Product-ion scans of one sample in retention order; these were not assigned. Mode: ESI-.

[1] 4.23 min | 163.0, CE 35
++++ > 50 % | 162.8
+++ 20–50 % | 118.9, 124.9
++ 5–20 % | 116.9, 120.0, 126.0, 127.0
+ ≤ 5 % | 89.0, 95.0, 104.8, 121.2, 127.9, 143.2, 147.0

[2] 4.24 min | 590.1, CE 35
++++ > 50 % | 207.0, 304.1, 449.0, 522.9, 531.9
+++ 20–50 % | 452.7, 496.9, 520.6, 522.2, 533.0
++ 5–20 % | 292.9, 305.1, 391.9, 450.0, 460.9, 462.9, 527.8, 541.8, 543.0, 543.8, 544.7
+ ≤ 5 % | 387.0, 410.8, 432.2, 530.3, 530.9, 559.1, 566.4

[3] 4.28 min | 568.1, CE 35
++++ > 50 % | 347.9
+++ 20–50 % | 207.1
++ 5–20 % | 304.1, 500.8, 521.9
+ ≤ 5 % | 322.9, 349.0, 417.0, 432.1, 432.9, 498.1, 498.9, 510.9, 520.9, 548.8

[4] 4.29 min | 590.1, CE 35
++++ > 50 % | 304.0, 448.8, 522.8
+++ 20–50 % | 207.0, 531.9
++ 5–20 % | 349.0, 449.8, 452.0, 453.9, 454.7, 462.6, 496.9, 520.9, 522.1, 532.9, 541.9, 543.8, 570.5, 571.5
+ ≤ 5 % | 208.1, 275.1, 347.6, 452.8, 497.6, 542.8, 545.4, 547.1, 552.7

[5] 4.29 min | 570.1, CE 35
++++ > 50 % | 347.8
+++ 20–50 % | 348.8
++ 5–20 % | 207.0, 208.1, 220.9, 304.0, 349.8, 433.3, 522.7
+ ≤ 5 % | 434.5, 484.3, 485.0, 500.7, 501.4, 502.6, 510.9, 512.8, 523.9, 525.0, 525.9, 551.6

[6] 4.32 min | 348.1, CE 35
++++ > 50 % | 207.0, 304.0
+++ 20–50 % | 290.9
++ 5–20 % | 305.1
+ ≤ 5 % | 208.1, 279.0

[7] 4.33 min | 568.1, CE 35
++++ > 50 % | 347.9
+++ 20–50 % | 207.0
++ 5–20 % | 219.0, 304.1, 348.9, 500.8
+ ≤ 5 % | 431.0, 432.6, 484.6, 498.8, 499.7, 520.8, 521.8, 522.5

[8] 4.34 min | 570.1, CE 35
++++ > 50 % | 347.9
+++ 20–50 % | 206.9, 348.7
++ 5–20 % | 208.1, 304.1, 326.8, 349.9, 432.6, 434.1, 500.8, 502.7, 523.0
+ ≤ 5 % | 218.9, 220.9, 305.1, 351.2, 417.7, 461.3, 484.4, 501.6, 510.6, 521.9, 524.2, 550.6

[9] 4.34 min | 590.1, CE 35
++++ > 50 % | 207.0, 304.0, 448.9, 522.8, 531.9
+++ 20–50 % | 449.9, 532.9
++ 5–20 % | 208.0, 305.1, 452.6, 454.8, 462.8, 464.8, 496.8, 544.7, 545.8, 547.4, 570.6
+ ≤ 5 % | 316.9, 342.8, 357.0, 406.9, 418.8, 460.6, 498.1, 520.7, 530.3, 534.1

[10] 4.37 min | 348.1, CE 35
++++ > 50 % | 206.9, 304.0
+++ 20–50 % | 290.8
+ ≤ 5 % | 208.0, 278.9, 305.1

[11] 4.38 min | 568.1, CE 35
++++ > 50 % | 347.8
+++ 20–50 % | 207.1
++ 5–20 % | 304.0, 498.9, 520.9
+ ≤ 5 % | 218.8, 286.8, 322.8, 348.8, 432.6, 433.2, 500.2, 500.8, 508.9, 511.0, 521.7

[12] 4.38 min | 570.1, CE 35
++++ > 50 % | 347.8
+++ 20–50 % | 348.8
++ 5–20 % | 206.9, 304.1, 350.0, 432.8, 500.5, 502.7, 522.6, 523.7, 550.9
+ ≤ 5 % | 207.8, 214.2, 220.9, 305.0, 347.0, 366.8, 434.7, 461.1, 484.6, 501.6, 510.5, 521.8, 524.6, 552.0, 552.7, 553.5

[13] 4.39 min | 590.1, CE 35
++++ > 50 % | 207.1, 304.0, 449.0, 522.8, 531.9
+++ 20–50 % | 450.1, 452.6, 520.5, 533.1, 542.7, 543.7
++ 5–20 % | 286.9, 305.2, 369.7, 411.2, 451.6, 489.3, 497.9, 521.9, 545.8, 570.6, 571.6
+ ≤ 5 % | 276.7, 278.8, 281.0, 436.9, 497.0, 527.0

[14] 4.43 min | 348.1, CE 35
++++ > 50 % | 207.0, 304.0
+++ 20–50 % | 290.8
++ 5–20 % | 305.0
+ ≤ 5 % | 208.1, 278.9

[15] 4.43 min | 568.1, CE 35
++++ > 50 % | 347.8
+++ 20–50 % | 207.1
++ 5–20 % | 304.1, 500.4, 522.9
+ ≤ 5 % | 218.8, 305.1, 324.5, 325.2, 349.1, 432.8, 498.6, 510.9, 521.3, 522.0

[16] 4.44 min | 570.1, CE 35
++++ > 50 % | 347.9
+++ 20–50 % | 207.1, 348.8
++ 5–20 % | 304.1, 349.8, 500.9, 502.7
+ ≤ 5 % | 207.9, 219.0, 221.0, 305.1, 354.8, 433.7, 434.7, 504.8, 511.2, 512.8, 522.9, 523.6, 524.5

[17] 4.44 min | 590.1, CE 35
++++ > 50 % | 207.0, 304.1, 448.9, 522.7, 531.8
+++ 20–50 % | 520.6
++ 5–20 % | 304.9, 450.0, 461.5, 496.9, 505.9, 521.7, 523.7, 532.6, 542.8, 545.5, 547.1
+ ≤ 5 % | 218.7, 227.0, 343.3, 344.2, 463.1, 468.6, 478.1, 511.1, 544.1, 571.1, 587.2

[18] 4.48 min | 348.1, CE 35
++++ > 50 % | 207.0, 304.1
+++ 20–50 % | 290.9
++ 5–20 % | 305.1
+ ≤ 5 % | 208.1, 278.8

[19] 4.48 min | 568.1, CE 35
++++ > 50 % | 347.8
+++ 20–50 % | 207.0
++ 5–20 % | 218.8, 304.1, 499.6, 500.7, 510.6, 520.6
+ ≤ 5 % | 349.1, 431.6, 497.0, 521.2, 522.4, 548.4

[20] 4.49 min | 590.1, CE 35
++++ > 50 % | 207.0, 304.1, 448.9, 522.9
+++ 20–50 % | 521.8, 531.8
++ 5–20 % | 218.8, 278.8, 305.1, 352.1, 370.2, 391.2, 449.9, 452.9, 454.9, 462.6, 516.7, 520.5, 532.6, 541.9, 542.8, 543.7, 544.7, 546.9
+ ≤ 5 % | 276.7, 347.8, 523.9, 533.3

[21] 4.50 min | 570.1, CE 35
++++ > 50 % | 347.9
+++ 20–50 % | 348.8
++ 5–20 % | 207.1, 304.1, 349.9, 416.9, 500.6, 502.6, 523.9, 524.9
+ ≤ 5 % | 220.8, 469.1, 501.8, 503.3, 521.5

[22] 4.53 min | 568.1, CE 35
++++ > 50 % | 347.8
++ 5–20 % | 207.0, 304.1, 348.8, 499.4, 500.8, 521.8
+ ≤ 5 % | 219.0, 324.2, 327.1, 344.3, 432.3, 531.2

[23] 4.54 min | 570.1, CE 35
++++ > 50 % | 347.8
+++ 20–50 % | 207.1, 349.0
++ 5–20 % | 304.1, 416.9, 512.8
+ ≤ 5 % | 208.0, 349.9, 432.9, 434.8, 500.2, 500.8, 501.8, 511.8, 522.9, 523.8, 525.7

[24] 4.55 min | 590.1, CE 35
++++ > 50 % | 207.0, 304.1, 449.0, 522.7, 531.9
+++ 20–50 % | 496.7, 520.7, 532.9, 542.1, 543.7
++ 5–20 % | 208.1, 305.2, 349.1, 431.0, 450.0, 453.1, 462.8, 463.8, 464.8, 521.8, 528.8, 544.6, 546.4, 558.2, 570.5, 571.6, 572.9, 574.1

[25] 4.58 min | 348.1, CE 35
++++ > 50 % | 207.0, 304.0
+++ 20–50 % | 290.9
++ 5–20 % | 305.2
+ ≤ 5 % | 208.0, 278.9

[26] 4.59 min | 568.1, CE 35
++++ > 50 % | 347.8
+++ 20–50 % | 304.1
++ 5–20 % | 207.1, 348.9, 498.7, 501.1, 520.7, 521.7
+ ≤ 5 % | 432.7, 499.8, 500.4, 548.4

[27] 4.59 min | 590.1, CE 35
++++ > 50 % | 207.0, 304.1, 448.8, 522.8, 532.0
+++ 20–50 % | 520.8, 544.7
++ 5–20 % | 305.1, 348.8, 449.8, 464.8, 479.4, 497.0, 499.8, 504.7, 519.9, 521.8, 532.7, 542.7, 543.8, 546.9, 562.8, 566.8
+ ≤ 5 % | 174.1, 292.3, 313.3, 369.7, 524.0

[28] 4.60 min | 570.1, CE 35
++++ > 50 % | 347.8
+++ 20–50 % | 207.1, 348.9, 500.8
++ 5–20 % | 220.9, 304.1, 305.1, 349.9, 501.9, 502.8, 511.5, 522.8, 523.9, 551.8
+ ≤ 5 % | 208.1, 219.3, 325.0, 331.2, 381.2, 433.7, 461.9, 470.0, 484.8, 525.0, 525.9, 550.7

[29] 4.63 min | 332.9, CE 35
++++ > 50 % | 274.9
+++ 20–50 % | 275.8
+ ≤ 5 % | 142.9, 219.0, 264.8, 287.0, 288.9

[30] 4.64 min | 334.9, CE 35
++++ > 50 % | 276.9
+++ 20–50 % | 275.9
++ 5–20 % | 277.8
+ ≤ 5 % | 143.0, 221.0, 275.0, 289.9, 290.9

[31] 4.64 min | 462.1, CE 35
++++ > 50 % | 371.9, 416.0
+++ 20–50 % | 275.0, 348.8, 370.0, 373.1, 404.8, 417.0, 442.7
++ 5–20 % | 207.1, 225.9, 276.1, 338.1, 370.9, 392.9, 393.8, 394.8, 414.8, 443.8, 444.8
+ ≤ 5 % | 272.1, 278.9, 280.9, 304.0, 332.9, 402.8, 418.7, 432.8

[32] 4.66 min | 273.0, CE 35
++++ > 50 % | 158.8
+++ 20–50 % | 228.8
++ 5–20 % | 159.8, 229.9
+ ≤ 5 % | 114.9

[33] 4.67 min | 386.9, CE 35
++++ > 50 % | 272.8
+++ 20–50 % | 273.9
+ ≤ 5 % | 271.0

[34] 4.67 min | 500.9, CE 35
++++ > 50 % | 386.8
+++ 20–50 % | 272.9, 387.8
++ 5–20 % | 273.9, 384.9
+ ≤ 5 % | 159.0

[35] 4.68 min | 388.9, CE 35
++++ > 50 % | 272.9
+++ 20–50 % | 273.9, 274.9
++ 5–20 % | 275.9

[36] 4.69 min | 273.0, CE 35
++++ > 50 % | 158.9
+++ 20–50 % | 228.8
++ 5–20 % | 160.0, 229.9
+ ≤ 5 % | 115.0

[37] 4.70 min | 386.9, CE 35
++++ > 50 % | 272.8
+++ 20–50 % | 273.9

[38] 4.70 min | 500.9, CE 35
++++ > 50 % | 386.7
+++ 20–50 % | 272.9, 387.8
++ 5–20 % | 274.0
+ ≤ 5 % | 158.9, 384.9

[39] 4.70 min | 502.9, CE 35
++++ > 50 % | 386.8
+++ 20–50 % | 272.9, 387.9, 388.8
++ 5–20 % | 273.9, 275.0, 389.9

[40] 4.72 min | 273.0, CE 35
++++ > 50 % | 158.9
+++ 20–50 % | 228.8
++ 5–20 % | 159.8, 229.9
+ ≤ 5 % | 115.0

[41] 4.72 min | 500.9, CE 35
++++ > 50 % | 386.8
+++ 20–50 % | 272.9, 387.8
++ 5–20 % | 274.0
+ ≤ 5 % | 159.0, 384.8

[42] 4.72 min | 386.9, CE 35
++++ > 50 % | 272.8
+++ 20–50 % | 273.9

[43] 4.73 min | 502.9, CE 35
++++ > 50 % | 386.8
+++ 20–50 % | 272.9, 387.8, 388.8
++ 5–20 % | 273.8, 275.0, 389.8
+ ≤ 5 % | 158.9

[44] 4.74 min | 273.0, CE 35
++++ > 50 % | 158.8
+++ 20–50 % | 228.9
++ 5–20 % | 159.9, 229.9
+ ≤ 5 % | 115.0, 198.9

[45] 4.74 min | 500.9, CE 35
++++ > 50 % | 386.7
+++ 20–50 % | 272.9, 387.8
++ 5–20 % | 274.0
+ ≤ 5 % | 159.0, 385.0

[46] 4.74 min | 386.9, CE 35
++++ > 50 % | 272.8
+++ 20–50 % | 273.9

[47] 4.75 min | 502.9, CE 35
++++ > 50 % | 386.8
+++ 20–50 % | 272.9, 387.8, 388.8
++ 5–20 % | 273.8, 274.8, 389.9
+ ≤ 5 % | 159.0, 276.0

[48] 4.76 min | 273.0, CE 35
++++ > 50 % | 158.9
+++ 20–50 % | 228.8
++ 5–20 % | 159.9, 229.9
+ ≤ 5 % | 114.9, 198.9

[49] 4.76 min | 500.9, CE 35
++++ > 50 % | 386.8
+++ 20–50 % | 272.9, 387.8
++ 5–20 % | 273.9
+ ≤ 5 % | 158.9, 384.9

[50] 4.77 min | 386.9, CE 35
++++ > 50 % | 272.8
+++ 20–50 % | 273.8

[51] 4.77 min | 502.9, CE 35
++++ > 50 % | 272.9, 386.8
+++ 20–50 % | 387.8, 388.8
++ 5–20 % | 273.9, 274.9, 389.8
+ ≤ 5 % | 158.9, 276.0

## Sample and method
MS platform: Thermo Scientific LTQ FT
